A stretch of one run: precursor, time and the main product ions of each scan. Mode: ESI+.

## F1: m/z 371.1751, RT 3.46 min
119.0596   0.20
133.0379   0.19
137.0683   0.25
145.0404   0.21
150.9174   0.20
166.9175   0.18
188.8982   0.38
204.9557   0.19
206.9080   0.42
239.1323   0.18
266.9115   0.19
271.1132   0.19
289.9676   0.26
313.1739   0.18
315.1494   0.22
317.9865   0.22
327.1440   0.30
331.2068   0.21
355.9438   0.25
369.1655   0.25
369.1963   0.28
371.1743   1.00

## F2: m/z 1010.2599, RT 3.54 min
343.2147   1.00
344.2182   0.22
345.2240   0.05
375.2069   0.06
389.2291   0.12
391.2472   0.07
644.0097   0.26
645.0112   0.06

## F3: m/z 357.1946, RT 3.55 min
93.0379   0.03
95.0537   0.02
107.0553   0.03
145.0770   0.03
156.0675   0.02
163.0899   0.02
167.0442   0.02
183.0381   0.02
191.0840   0.03
196.8783   0.02
217.1011   0.03
229.1398   0.02
261.1308   0.02
283.1552   0.02
299.1492   0.03
315.1899   0.02
339.1795   0.05
341.2002   0.03
355.1779   0.09
355.2172   0.05
355.2725   0.02
357.1945   1.00

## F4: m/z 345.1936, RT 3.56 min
107.0542   0.05
119.0570   0.05
135.0900   0.05
145.0751   0.07
147.0933   0.09
149.0716   0.05
157.0813   0.05
163.0860   0.06
171.0942   0.10
175.1265   0.05
177.1440   0.05
187.1268   0.08
217.1015   0.04
219.1201   0.04
267.1867   0.05
284.2819   0.04
285.2148   0.05
286.2134   0.05
301.1644   0.06
343.1768   0.09
343.2137   0.52
345.1945   1.00

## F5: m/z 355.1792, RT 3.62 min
81.0305   0.20
90.9447   0.24
95.0163   0.54
105.0410   0.23
107.0579   0.20
108.0612   0.20
111.0514   0.27
116.9684   0.26
121.0722   0.22
137.0680   0.21
145.0797   0.33
159.0979   0.23
165.0665   0.31
171.0123   0.23
171.0935   0.23
175.0864   0.36
191.0867   0.20
221.0954   0.24
230.1216   0.27
230.9462   0.21
299.1496   0.42
355.1791   1.00

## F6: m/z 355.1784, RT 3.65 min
93.0376   0.36
95.0149   0.44
95.0543   0.35
98.9544   0.63
111.0136   0.41
126.9841   0.41
133.0729   0.42
149.0704   0.68
159.0944   0.38
161.0713   0.67
165.0673   0.70
173.1093   0.34
186.1141   0.33
191.0852   0.54
201.0719   0.29
206.9057   0.33
211.1337   0.46
227.1621   0.37
235.9037   0.34
299.1522   1.00
339.1826   0.51
355.1776   0.67

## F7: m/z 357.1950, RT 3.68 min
95.0192   0.05
97.0292   0.04
131.0589   0.04
142.9928   0.05
145.0328   0.05
170.0838   0.05
175.0544   0.05
191.0476   0.06
191.0835   0.05
193.1015   0.04
217.1008   0.10
227.0792   0.04
243.1246   0.05
273.1284   0.05
274.1360   0.04
299.1483   0.11
301.1655   0.05
339.1783   0.10
341.1975   0.06
355.1785   0.11
355.2155   0.08
357.1954   1.00

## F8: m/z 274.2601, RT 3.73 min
84.9264   0.05
88.0424   0.08
98.9563   0.05
102.0601   0.03
106.0608   0.04
129.0432   0.03
175.0908   0.03
176.9174   0.03
207.0478   0.03
210.9404   0.03
230.2298   0.04
232.9135   0.03
256.2495   0.20
274.2611   1.00

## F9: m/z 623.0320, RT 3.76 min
269.9233   0.04
289.9306   0.06
290.9165   0.04
331.9433   0.09
351.9506   0.07
353.9476   0.04
393.9633   0.18
413.9717   0.10
415.9679   0.08
455.9811   0.15
457.9794   0.04
475.9897   0.18
477.9854   0.31
540.0046   0.76
541.0067   0.08
558.0141   0.26
623.0317   1.00

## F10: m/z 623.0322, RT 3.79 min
269.9238   0.03
287.9345   0.03
289.9302   0.04
331.9428   0.08
351.9523   0.05
393.9630   0.16
395.9581   0.04
413.9709   0.12
415.9674   0.09
455.9831   0.13
457.9803   0.04
475.9909   0.17
477.9854   0.31
540.0042   0.80
541.0069   0.08
558.0155   0.27
623.0327   1.00

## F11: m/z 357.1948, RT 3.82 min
299.1494   1.00
300.1544   0.18
357.1942   0.31

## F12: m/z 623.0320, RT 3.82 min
289.9328   0.04
331.9435   0.07
351.9488   0.05
353.9471   0.04
393.9630   0.14
413.9730   0.09
415.9652   0.08
455.9828   0.14
475.9912   0.17
477.9852   0.27
478.9806   0.03
540.0042   0.73
541.0074   0.08
558.0145   0.24
623.0315   1.00

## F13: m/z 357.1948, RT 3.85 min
299.1497   1.00
300.1533   0.18
357.1945   0.27

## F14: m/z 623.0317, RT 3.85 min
289.9305   0.04
331.9440   0.07
351.9499   0.06
353.9467   0.04
393.9642   0.13
413.9720   0.10
415.9672   0.09
455.9826   0.15
457.9800   0.05
475.9911   0.15
477.9852   0.31
540.0040   0.81
541.0070   0.09
558.0160   0.28
623.0317   1.00

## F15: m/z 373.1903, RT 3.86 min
133.0773   0.10
135.0902   0.10
148.0256   0.12
161.0755   0.09
189.0668   0.12
229.1026   0.13
230.9441   0.13
231.1201   0.42
273.1295   0.19
275.1476   0.09
287.1230   0.09
287.1483   0.11
315.1436   0.12
316.9904   0.08
317.1563   0.11
327.1825   0.17
341.1649   0.11
343.1815   0.11
357.1934   0.39
371.1713   0.31
371.2060   0.15
373.1891   1.00

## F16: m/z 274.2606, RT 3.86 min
84.9250   0.04
88.0422   0.15
91.0225   0.02
100.0448   0.02
102.0615   0.03
106.0561   0.11
107.0575   0.02
133.0714   0.02
145.0767   0.02
147.0905   0.02
158.9061   0.05
161.1112   0.02
201.0237   0.02
212.9365   0.02
225.0622   0.02
230.2334   0.02
231.2377   0.02
254.2331   0.04
256.2511   0.11
257.2563   0.03
274.2605   1.00

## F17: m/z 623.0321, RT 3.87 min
269.9242   0.04
289.9300   0.05
329.9468   0.04
331.9437   0.11
351.9517   0.07
353.9482   0.04
373.9590   0.04
393.9637   0.20
413.9709   0.10
415.9660   0.10
455.9834   0.16
457.9786   0.05
475.9904   0.19
477.9860   0.31
540.0040   0.86
541.0049   0.08
558.0151   0.33
623.0320   1.00

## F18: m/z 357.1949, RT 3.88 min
111.0486   0.04
148.0285   0.04
217.1028   0.04
238.9115   0.04
273.1286   0.05
299.1492   1.00
300.1521   0.11
301.1631   0.09
313.1680   0.04
325.1631   0.04
355.1794   0.11
355.2185   0.06
357.1951   0.76

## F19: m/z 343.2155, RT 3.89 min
92.0273   0.06
123.0509   0.09
125.0012   0.06
145.0746   0.11
147.0889   0.07
161.0723   0.09
171.0963   0.07
175.0941   0.07
178.1406   0.06
182.0867   0.06
197.0266   0.07
257.0566   0.06
301.1666   1.00
302.1699   0.07
341.1974   0.37
343.2149   0.96

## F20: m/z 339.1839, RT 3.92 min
95.0538   0.26
121.0378   0.38
125.0617   0.24
134.0769   0.21
135.0568   0.21
137.0699   0.36
145.0759   0.22
147.0932   0.34
151.0843   0.33
152.0991   0.19
157.0812   0.33
176.0924   0.32
199.1345   0.19
201.1074   0.20
220.0053   0.19
243.1535   0.23
273.0996   0.20
315.1170   0.23
339.1864   1.00

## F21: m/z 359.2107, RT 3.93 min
90.9422   0.02
95.0531   0.02
107.0561   0.02
119.0540   0.03
133.0739   0.03
145.0763   0.03
155.0605   0.03
159.0938   0.03
161.0405   0.03
164.0659   0.02
172.1077   0.02
173.1113   0.02
207.0774   0.03
215.1254   0.02
217.1031   0.02
239.9465   0.02
299.1496   0.20
300.1522   0.03
315.1816   0.03
339.1838   0.03
357.1957   0.46
359.2097   1.00

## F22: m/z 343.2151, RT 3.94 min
81.0348   0.03
107.0537   0.04
116.9719   0.03
119.0587   0.03
131.0588   0.03
144.9689   0.05
145.0768   0.03
149.0702   0.03
161.1069   0.03
171.0932   0.04
177.0672   0.03
177.1396   0.05
183.0967   0.04
199.1154   0.03
214.0766   0.04
214.9399   0.03
217.1027   0.06
256.9328   0.03
259.1452   0.03
301.1606   0.08
341.1979   0.19
343.2149   1.00

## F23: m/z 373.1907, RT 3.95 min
147.0538   0.08
148.0258   0.24
163.0497   0.46
207.0804   0.07
217.0668   0.12
217.1042   0.07
230.9431   0.08
231.1184   0.54
232.1249   0.16
247.9157   0.07
273.1333   0.07
299.1502   0.13
313.1673   0.10
315.1450   0.09
317.1620   0.07
327.1454   0.08
343.1776   0.16
355.1792   0.19
357.1961   0.14
371.1747   0.13
371.2078   0.09
373.1906   1.00

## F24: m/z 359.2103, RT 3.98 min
95.0523   0.03
145.0767   0.03
159.0903   0.02
161.0702   0.02
163.0473   0.02
165.0655   0.03
175.0908   0.02
189.0686   0.03
233.0955   0.02
249.1339   0.02
275.1143   0.06
275.1515   0.04
299.1496   0.11
315.1839   0.03
329.2009   0.02
341.1994   0.06
342.2017   0.02
357.1956   0.48
359.2107   1.00

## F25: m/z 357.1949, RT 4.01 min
163.0506   0.02
217.1037   0.01
275.1507   0.02
287.1494   0.01
299.1503   0.01
300.1537   0.01
313.1689   0.01
341.2013   0.02
355.1764   0.03
355.2141   0.01
357.1940   1.00

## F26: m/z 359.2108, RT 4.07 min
147.0944   0.02
273.1336   0.01
275.1484   0.06
299.1503   0.02
339.1859   0.02
341.1984   0.02
342.2103   0.02
343.1853   0.01
357.1949   0.28
359.2102   1.00

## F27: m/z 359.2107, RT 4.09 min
133.0725   0.02
137.0726   0.02
145.0777   0.03
217.1058   0.03
217.1408   0.02
231.1176   0.02
233.1372   0.02
250.9219   0.03
257.1341   0.02
259.1145   0.02
261.1297   0.08
273.1358   0.02
273.1665   0.02
275.1474   0.04
299.1501   0.04
301.1656   0.04
303.1439   0.04
329.1971   0.03
339.1864   0.02
341.1985   0.06
357.1933   0.38
359.2114   1.00

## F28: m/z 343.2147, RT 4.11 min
81.0345   0.03
105.0392   0.05
107.0547   0.05
131.0595   0.04
133.0710   0.04
147.0913   0.03
159.0954   0.05
171.0965   0.03
179.0159   0.03
197.1139   0.03
211.1267   0.03
219.0841   0.03
235.1230   0.03
267.1943   0.07
275.1101   0.04
341.2005   0.18
341.2527   0.03
343.2143   1.00

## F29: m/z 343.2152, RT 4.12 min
79.0187   0.03
91.0221   0.04
93.0362   0.03
95.0531   0.03
105.0397   0.04
107.0570   0.03
121.0710   0.07
131.0562   0.05
133.0779   0.03
147.0937   0.04
149.0691   0.03
163.0507   0.03
169.0786   0.04
173.0750   0.03
177.1404   0.05
187.1252   0.03
212.8520   0.03
267.1990   0.04
299.1542   0.03
341.1671   0.03
341.1984   0.12
343.2138   1.00

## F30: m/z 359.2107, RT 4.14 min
105.0409   0.04
107.0560   0.04
161.0693   0.03
163.0478   0.03
177.0666   0.03
213.1393   0.04
217.1042   0.07
259.1508   0.06
261.1309   0.10
299.1528   0.03
301.1667   0.07
303.1461   0.05
313.1714   0.04
327.1865   0.03
339.1810   0.04
357.1947   0.73
359.2103   1.00

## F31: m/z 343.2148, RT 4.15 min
91.0214   0.03
95.0531   0.05
107.0205   0.03
119.0556   0.04
121.0732   0.03
123.0545   0.03
143.0612   0.03
149.0690   0.03
158.0834   0.02
161.1084   0.03
173.0811   0.03
175.1290   0.05
177.1403   0.03
179.0827   0.02
202.0878   0.02
227.1618   0.03
244.9678   0.02
285.2100   0.03
325.1987   0.04
341.1624   0.03
341.2002   0.25
343.2136   1.00

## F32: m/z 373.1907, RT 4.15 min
123.0536   0.09
161.0314   0.06
169.0804   0.07
177.0671   0.19
180.0932   0.07
217.0603   0.06
219.0818   0.10
233.1001   0.16
245.1352   0.09
285.1299   0.07
315.1160   0.09
315.1478   0.08
317.1635   0.10
329.1943   0.09
341.1555   0.07
343.1761   0.13
344.2237   0.07
355.1837   0.11
357.1930   0.14
371.1781   0.16
371.2061   0.17
373.1912   1.00

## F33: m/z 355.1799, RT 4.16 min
109.0372   0.11
119.0555   0.11
123.0545   0.16
133.0746   0.11
135.0888   0.10
136.0919   0.12
137.0763   0.10
145.0733   0.10
153.0003   0.10
155.0596   0.09
159.0936   0.16
165.0723   0.11
171.0958   0.13
185.0238   0.10
214.0365   0.09
247.1051   0.10
339.1848   0.26
353.1727   0.10
355.1771   1.00

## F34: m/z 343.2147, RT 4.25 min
81.0376   0.06
93.0380   0.04
105.0398   0.03
109.0372   0.03
119.0571   0.05
121.0714   0.03
133.0761   0.04
144.9691   0.04
145.0239   0.06
147.0885   0.04
155.0459   0.03
161.0717   0.03
169.0799   0.03
171.0956   0.04
175.1287   0.05
177.1438   0.06
199.1301   0.04
215.1652   0.03
259.1535   0.08
261.1320   0.03
341.1982   0.19
343.2140   1.00

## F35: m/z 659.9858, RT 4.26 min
119.0581   0.04
215.1283   0.04
261.1300   0.09
327.1846   0.04
339.1827   0.24
340.1826   0.09
341.1633   0.06
341.1979   0.24
342.2067   0.08
343.2164   1.00
344.2196   0.31
345.1989   0.15
345.2310   0.16
346.2358   0.05
355.1793   0.05
357.1961   0.11
359.2069   0.12
375.2071   0.06

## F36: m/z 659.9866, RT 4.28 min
259.1518   0.06
261.1310   0.10
325.2028   0.04
329.1990   0.05
339.1831   0.16
341.1993   0.26
342.2031   0.07
343.2138   1.00
344.2155   0.24
345.1955   0.20
345.2282   0.09
357.1956   0.05

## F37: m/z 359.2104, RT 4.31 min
131.0591   0.02
169.0810   0.02
177.0671   0.02
231.1147   0.02
261.1272   0.02
299.1851   0.02
301.1584   0.02
313.1689   0.02
339.1836   0.02
341.1982   0.02
357.1937   0.39
359.2106   1.00

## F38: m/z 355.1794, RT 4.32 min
79.0180   0.08
109.0720   0.07
111.0511   0.07
118.9887   0.07
135.0929   0.09
145.0790   0.07
147.0557   0.07
148.0254   0.16
156.0666   0.07
159.0095   0.07
163.0508   0.12
165.0646   0.08
177.0678   0.07
199.0782   0.07
215.1376   0.08
224.9247   0.10
230.8951   0.07
273.1277   0.07
313.1621   0.07
353.1450   0.07
353.1721   0.10
355.1781   1.00

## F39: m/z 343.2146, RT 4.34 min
93.0413   0.03
98.9529   0.05
107.0560   0.07
109.0345   0.03
119.0575   0.06
135.0533   0.03
137.0673   0.03
147.0969   0.03
171.0967   0.05
175.0923   0.04
177.1422   0.03
181.0804   0.04
185.1089   0.04
188.9014   0.03
189.0694   0.11
190.1422   0.03
207.0083   0.04
217.1024   0.04
260.1567   0.04
325.2007   0.04
341.1996   0.24
343.2138   1.00

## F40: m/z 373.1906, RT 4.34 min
151.0476   0.18
163.0508   0.11
177.0677   0.60
203.0532   0.16
217.0667   0.90
218.0701   0.12
231.0837   0.13
245.1371   0.14
273.1309   0.12
285.1347   0.69
286.1351   0.17
289.1284   0.14
291.1466   0.13
301.1599   0.13
317.1614   0.11
327.2209   0.23
329.1635   0.11
341.1625   0.36
341.1993   0.10
371.1765   0.14
371.2061   0.12
373.1899   1.00

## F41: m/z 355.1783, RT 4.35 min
105.0390   0.18
107.0547   0.33
119.0610   0.13
121.0363   0.10
121.0728   0.15
145.0748   0.08
151.0869   0.08
159.0940   0.08
173.0738   0.08
173.1143   0.08
189.0701   0.08
191.0870   0.11
202.0838   0.08
209.0312   0.08
217.1009   0.11
285.1721   0.08
293.1241   0.08
299.1525   0.20
311.1462   0.09
325.1627   0.10
339.1824   0.13
355.1786   1.00

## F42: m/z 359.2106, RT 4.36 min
90.9429   0.01
95.0185   0.01
121.0725   0.01
137.0695   0.02
159.0916   0.02
187.0884   0.01
187.1307   0.01
188.0980   0.02
191.0842   0.07
203.0845   0.02
213.1109   0.02
217.1025   0.02
259.1549   0.02
275.1445   0.02
285.1669   0.01
299.1503   0.06
303.1514   0.01
315.1935   0.02
339.1862   0.04
341.1966   0.05
357.1935   0.32
359.2098   1.00

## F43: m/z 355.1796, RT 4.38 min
85.0310   0.17
93.0380   0.20
107.0568   0.17
133.0761   0.17
135.0909   0.18
145.0742   0.21
147.0949   0.16
148.0219   0.24
153.0003   0.13
165.1059   0.21
187.1284   0.17
240.8958   0.13
241.0995   0.13
299.1480   0.26
299.1885   0.16
341.2049   0.20
355.1811   1.00

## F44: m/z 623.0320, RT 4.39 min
289.9313   0.04
331.9432   0.08
351.9497   0.05
353.9460   0.04
373.9559   0.03
393.9631   0.16
413.9714   0.10
415.9655   0.09
455.9826   0.15
457.9799   0.05
475.9891   0.17
477.9859   0.31
540.0036   0.77
541.0071   0.08
558.0152   0.25
623.0322   1.00

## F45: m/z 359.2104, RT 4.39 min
81.0342   0.02
90.9419   0.02
121.0710   0.01
131.0594   0.02
133.0764   0.02
149.0747   0.01
177.0691   0.02
185.1104   0.02
259.1532   0.03
299.1465   0.07
300.1537   0.02
313.1745   0.02
315.1419   0.02
341.1966   0.03
357.1938   0.34
359.2102   1.00

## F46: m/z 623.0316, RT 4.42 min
289.9304   0.05
290.9143   0.04
331.9433   0.10
351.9514   0.05
353.9482   0.04
393.9635   0.15
413.9710   0.11
415.9664   0.10
455.9841   0.16
457.9795   0.05
475.9896   0.18
477.9850   0.29
540.0035   0.79
541.0087   0.09
558.0147   0.28
623.0311   1.00

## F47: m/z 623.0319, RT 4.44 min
289.9318   0.04
331.9432   0.08
351.9512   0.05
353.9483   0.03
393.9633   0.15
413.9716   0.09
415.9665   0.10
455.9840   0.13
457.9791   0.05
475.9894   0.16
477.9864   0.28
540.0046   0.70
541.0065   0.07
558.0158   0.23
623.0316   1.00

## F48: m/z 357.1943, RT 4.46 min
90.9406   0.04
119.0582   0.06
137.0692   0.03
165.0024   0.03
177.0688   0.05
191.0841   0.03
197.0268   0.03
220.9136   0.03
234.9388   0.03
259.1146   0.05
259.1518   0.25
261.0054   0.03
263.0802   0.03
299.1506   0.14
300.1534   0.04
313.2007   0.04
327.1813   0.12
339.1848   0.03
341.1982   0.11
355.1754   0.17
355.2182   0.07
357.1952   1.00

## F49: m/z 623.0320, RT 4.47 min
269.9228   0.03
289.9310   0.07
290.9164   0.04
331.9436   0.11
333.9395   0.04
351.9511   0.06
353.9471   0.04
373.9569   0.04
393.9641   0.18
413.9714   0.11
415.9666   0.12
455.9841   0.15
457.9799   0.05
475.9905   0.18
477.9859   0.31
478.9835   0.03
540.0039   0.82
541.0060   0.10
558.0159   0.27
559.0173   0.04
623.0323   1.00

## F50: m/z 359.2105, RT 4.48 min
105.0397   0.03
107.0584   0.03
135.0920   0.03
175.0868   0.03
177.0690   0.04
191.0827   0.03
199.1336   0.03
217.0580   0.03
219.0857   0.03
259.1532   0.08
285.1695   0.03
299.1479   0.12
299.1899   0.06
301.1623   0.03
327.1758   0.03
329.1964   0.03
339.1798   0.03
341.1975   0.08
342.2020   0.03
343.2201   0.03
357.1948   0.46
359.2106   1.00

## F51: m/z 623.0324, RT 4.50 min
125.9639   0.04
269.9228   0.04
289.9323   0.05
290.9164   0.04
331.9441   0.11
351.9505   0.07
353.9456   0.03
393.9647   0.18
395.9609   0.03
413.9702   0.13
415.9678   0.13
455.9835   0.17
457.9796   0.05
475.9901   0.17
477.9858   0.29
478.9879   0.04
540.0035   0.78
541.0086   0.09
558.0146   0.27
623.0316   1.00

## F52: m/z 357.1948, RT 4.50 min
106.0443   0.03
131.0597   0.04
161.0711   0.04
173.0708   0.03
175.0517   0.03
180.0727   0.03
183.0895   0.03
189.0114   0.03
191.0847   0.05
204.9168   0.03
215.1267   0.03
257.1293   0.03
271.1076   0.03
281.0776   0.03
299.1491   0.12
299.1886   0.05
313.1712   0.08
313.2030   0.03
339.1799   0.08
341.1999   0.06
355.1780   0.15
357.1949   1.00

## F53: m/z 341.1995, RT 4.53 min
79.0191   0.04
81.0374   0.04
105.0388   0.03
109.0730   0.04
116.9676   0.03
131.0582   0.05
135.0904   0.05
145.0749   0.03
147.0930   0.03
149.0702   0.07
159.0956   0.03
185.0198   0.03
189.0632   0.04
189.1130   0.03
203.0864   0.04
217.0977   0.06
243.1212   0.04
267.1968   0.04
323.1871   0.09
325.2053   0.05
339.1854   0.07
341.1997   1.00

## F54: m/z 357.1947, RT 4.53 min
109.0764   0.03
131.0575   0.03
135.0889   0.04
169.0788   0.03
173.0514   0.03
173.1116   0.04
177.0682   0.04
214.8892   0.04
219.1198   0.04
258.1409   0.03
275.1460   0.05
299.1486   0.19
301.1722   0.05
313.1606   0.07
315.1798   0.09
339.1851   0.04
340.1866   0.05
341.1917   0.04
355.1802   0.28
355.2783   0.03
357.1949   1.00

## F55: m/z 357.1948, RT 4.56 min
107.0548   0.03
122.0692   0.07
159.0931   0.04
162.0440   0.04
162.8996   0.02
163.0877   0.02
179.0856   0.03
215.1269   0.04
219.0776   0.04
275.1472   0.05
283.1572   0.02
297.1737   0.03
299.1497   0.24
301.1685   0.09
314.1704   0.03
315.1815   0.03
327.1906   0.02
339.1875   0.08
341.2050   0.03
355.1786   0.15
355.2134   0.05
357.1948   1.00

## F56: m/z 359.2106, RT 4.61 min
105.0424   0.01
119.0614   0.02
121.0723   0.01
137.0705   0.02
145.0768   0.01
203.0794   0.02
215.1225   0.02
245.1333   0.02
259.1197   0.01
261.1333   0.01
275.1166   0.01
275.1524   0.02
285.1683   0.08
299.1511   0.04
301.1622   0.02
301.2038   0.08
302.2058   0.02
325.1668   0.03
339.1832   0.02
341.1967   0.04
357.1939   0.28
359.2097   1.00

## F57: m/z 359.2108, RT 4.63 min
95.0175   0.03
105.0376   0.03
157.0775   0.03
161.1094   0.02
162.0555   0.03
273.1356   0.03
275.1115   0.03
285.1690   0.07
299.1483   0.03
301.1617   0.04
301.2018   0.07
302.2077   0.02
327.1849   0.11
339.1857   0.06
340.1832   0.03
341.1962   0.18
342.2061   0.05
357.1937   0.58
359.2110   1.00

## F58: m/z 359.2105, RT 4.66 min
93.0387   0.01
105.0401   0.02
107.0561   0.03
117.0435   0.04
121.0725   0.02
123.0519   0.02
133.0744   0.02
147.0933   0.02
159.0931   0.02
169.0781   0.01
173.1104   0.01
234.9460   0.01
275.1518   0.02
313.1640   0.03
315.1847   0.02
327.1810   0.08
331.1853   0.02
339.1814   0.02
341.2004   0.13
342.2014   0.03
357.1954   0.24
359.2102   1.00

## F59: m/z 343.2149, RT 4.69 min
93.0379   0.03
107.0528   0.02
131.0584   0.02
133.0747   0.03
137.0391   0.02
137.0725   0.02
143.0597   0.03
157.0772   0.03
160.8872   0.02
161.0761   0.02
171.0948   0.03
175.0906   0.02
187.0854   0.02
216.9347   0.02
243.1195   0.16
243.1559   0.03
257.1357   0.04
266.1886   0.02
323.1881   0.02
325.2028   0.03
341.2003   0.22
343.2154   1.00

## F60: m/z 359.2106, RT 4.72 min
105.0398   0.02
117.0386   0.02
119.0545   0.03
133.0761   0.03
135.0894   0.02
147.0906   0.02
158.9946   0.02
163.0887   0.02
171.0034   0.02
173.0722   0.04
177.0675   0.02
181.0769   0.02
196.8787   0.02
203.0877   0.03
315.1836   0.03
316.1881   0.03
327.1876   0.02
329.1968   0.02
341.1974   0.22
342.2062   0.05
357.1908   0.23
359.2108   1.00

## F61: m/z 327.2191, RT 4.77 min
81.0345   0.05
93.0386   0.10
107.0569   0.07
119.0563   0.05
145.0235   0.09
149.0729   0.05
156.0722   0.05
204.8699   0.05
207.0999   0.05
208.8613   0.05
217.0508   0.05
244.9079   0.05
327.2186   1.00

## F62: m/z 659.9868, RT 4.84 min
191.0838   0.44
221.0954   0.06
259.1516   0.14
299.1531   0.09
323.1352   0.10
325.2041   0.08
326.2094   0.05
329.1642   0.05
339.1827   0.13
340.1880   0.07
341.1987   0.74
342.2078   0.16
343.2162   1.00
344.2193   0.18
345.2325   0.07
355.2218   0.05
357.1948   0.20
359.2109   0.31
360.2137   0.11
360.2522   0.04
474.8008   0.05
657.3884   0.06

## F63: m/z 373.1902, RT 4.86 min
107.0180   0.07
145.0742   0.09
148.0256   0.18
149.0319   0.07
159.0924   0.10
177.0668   0.24
205.0191   0.08
205.1017   0.58
230.1122   0.10
233.0967   0.14
247.0789   0.08
273.1331   1.00
274.1339   0.17
291.1442   0.11
301.1577   0.09
315.1454   0.27
329.1683   0.11
341.1972   0.11
357.1897   0.07
371.1725   0.11
371.2123   0.57
373.1917   0.56

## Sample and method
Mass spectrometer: maXis
Preparation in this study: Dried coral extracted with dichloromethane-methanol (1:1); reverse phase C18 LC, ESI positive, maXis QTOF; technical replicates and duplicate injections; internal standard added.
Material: cembrane diterpene reference compounds
Extract: dichloromethane-methanol (1:1)
Run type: standard
Method: C18 reverse phase, ESI positive, maXis
Project: Sarcophyton coral samples from Palau
